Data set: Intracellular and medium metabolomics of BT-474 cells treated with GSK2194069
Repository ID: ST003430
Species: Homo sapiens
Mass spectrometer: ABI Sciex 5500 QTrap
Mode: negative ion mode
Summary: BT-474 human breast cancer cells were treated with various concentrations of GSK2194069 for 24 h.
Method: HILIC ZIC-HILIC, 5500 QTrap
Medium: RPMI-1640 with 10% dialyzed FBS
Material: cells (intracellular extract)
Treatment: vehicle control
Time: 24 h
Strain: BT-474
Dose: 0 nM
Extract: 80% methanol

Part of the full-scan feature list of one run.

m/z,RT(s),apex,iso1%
253.217,50,1.4e3,-
255.230,83,8.0e5,-
227.202,84,3.5e4,-
269.249,84,3.4e4,-
253.217,94,9.8e4,-
78.960,96,2.2e4,-
78.960,96,2.0e4,-
93.035,97,5.7e5,-
195.045,97,3.9e5,-
78.960,97,3.2e4,-
88.052,103,9.2e4,-
78.960,116,8.5e2,-
78.960,124,4.6e2,-
93.035,164,2.7e6,-
195.045,164,1.8e6,-
78.960,165,5.1e4,-
88.052,166,2.9e6,-
59.014,166,8.4e5,-
73.030,166,4.5e5,-
78.960,166,5.2e4,-
78.960,168,4.8e4,-
87.009,176,2.4e5,-
71.014,177,3.7e5,-
78.960,209,2.3e3,-
44.998,228,1.0e6,-
147.045,228,8.5e5,-
78.960,232,8.5e2,-
87.009,238,1.5e3,-
78.960,258,4.7e3,-
78.960,259,2.2e3,-
78.960,264,1.9e4,-
78.960,268,9.3e2,-
78.960,271,2.5e4,-
408.011,277,2.9e3,-
78.960,281,5.9e4,-
408.011,285,2.5e4,-
408.011,286,2.1e4,-
78.960,286,4.9e4,-
408.011,294,1.2e4,-
408.011,296,1.9e4,-
78.960,297,3.8e5,-
78.960,300,4.0e5,-
408.011,300,3.1e4,-
78.960,303,3.8e5,-
408.011,305,2.4e4,-
78.960,307,7.4e4,-
408.011,307,4.7e3,-
408.011,310,2.3e3,-
87.009,315,2.3e5,-
408.011,318,2.9e3,-
78.960,321,8.9e3,-
408.011,322,3.1e3,-
408.011,324,5.1e3,-
78.960,327,4.0e4,-
408.011,328,2.5e4,-
78.960,330,8.2e4,-
408.011,330,3.3e4,-
272.900,330,3.0e2,-
408.011,331,4.9e4,-
78.960,333,2.3e5,-
78.960,335,2.8e5,-
408.011,335,1.3e5,-
78.960,336,3.8e5,-
408.011,337,9.9e4,-
78.960,338,3.0e5,-
99.009,338,7.5e2,-
408.011,339,7.3e4,-
78.960,341,1.2e5,-
78.960,343,6.5e4,-
408.011,343,2.7e4,-
408.011,346,9.9e3,-
78.960,347,2.2e4,-
408.011,348,6.4e3,-
408.011,352,4.3e3,-
120.012,354,3.0e4,-
408.011,354,4.8e3,-
78.960,355,1.0e4,-
408.011,357,3.7e3,-
78.960,359,9.2e3,-
79.957,359,1.8e3,-
272.900,365,9.6e5,-
78.960,365,5.8e4,-
88.040,367,1.6e5,-
78.960,367,9.4e4,-
408.011,367,1.0e4,-
78.960,368,9.5e4,-
408.011,368,7.8e3,-
78.960,370,5.7e4,-
87.009,375,6.0e4,-
88.040,376,4.3e6,-
78.960,377,1.3e5,-
88.040,378,4.9e6,-
78.960,379,2.3e5,-
408.011,381,7.8e4,-
128.035,382,7.2e6,-
88.040,382,4.0e6,-
102.056,383,1.3e7,-
78.960,383,2.3e5,-
408.011,383,8.6e4,-
78.960,386,1.8e5,-
79.957,387,1.2e7,-
408.011,387,4.4e4,-
78.960,388,1.1e5,-
78.960,390,2.1e3,-
408.011,394,6.7e3,-
88.040,396,6.5e6,-
115.004,396,2.0e6,-
88.040,399,6.5e6,-
87.009,400,1.7e4,-
78.960,404,8.7e3,-
74.007,405,3.5e3,-
78.960,407,5.8e3,-
73.033,411,6.0e5,-
99.009,411,7.1e4,-
88.040,415,3.3e5,-
408.011,416,1.5e3,-
88.040,417,3.9e5,-
71.014,417,3.8e4,-
78.960,417,3.8e3,-
272.900,419,3.1e3,-
71.014,424,4.3e4,-
102.056,426,1.3e5,-
78.960,426,5.5e3,-
78.960,430,1.8e3,-
120.012,432,3.7e5,-
74.007,432,1.2e5,-
78.960,435,7.3e3,-
408.011,436,3.3e3,-
78.960,437,5.4e3,-
115.004,446,7.9e6,-
71.014,446,3.7e6,-
78.960,446,3.1e3,-
71.014,448,8.5e5,-
78.960,453,3.0e3,-
408.011,454,4.8e3,-
78.960,455,3.7e3,-
408.011,457,4.4e3,-
408.011,458,6.0e3,-
78.960,458,2.2e3,-
87.009,476,1.1e4,-
408.011,476,8.9e3,-
426.020,479,5.5e3,-
78.960,479,2.6e3,-
408.011,480,9.4e3,-
408.011,483,5.4e3,-
78.960,483,1.8e3,-
78.960,499,3.5e3,-
78.960,501,5.1e3,-
78.960,503,5.7e3,-
408.011,504,1.5e3,-
78.960,505,5.2e3,-
78.960,507,4.4e3,-
78.960,525,2.8e3,-
111.009,526,7.5e6,-
173.009,526,8.1e5,-
78.960,528,4.0e3,-
78.960,532,5.2e3,-
78.960,536,2.9e3,-
78.960,564,1.2e3,-
78.960,583,1.3e3,-
156.078,771,1.7e5,-
131.083,772,2.7e6,-
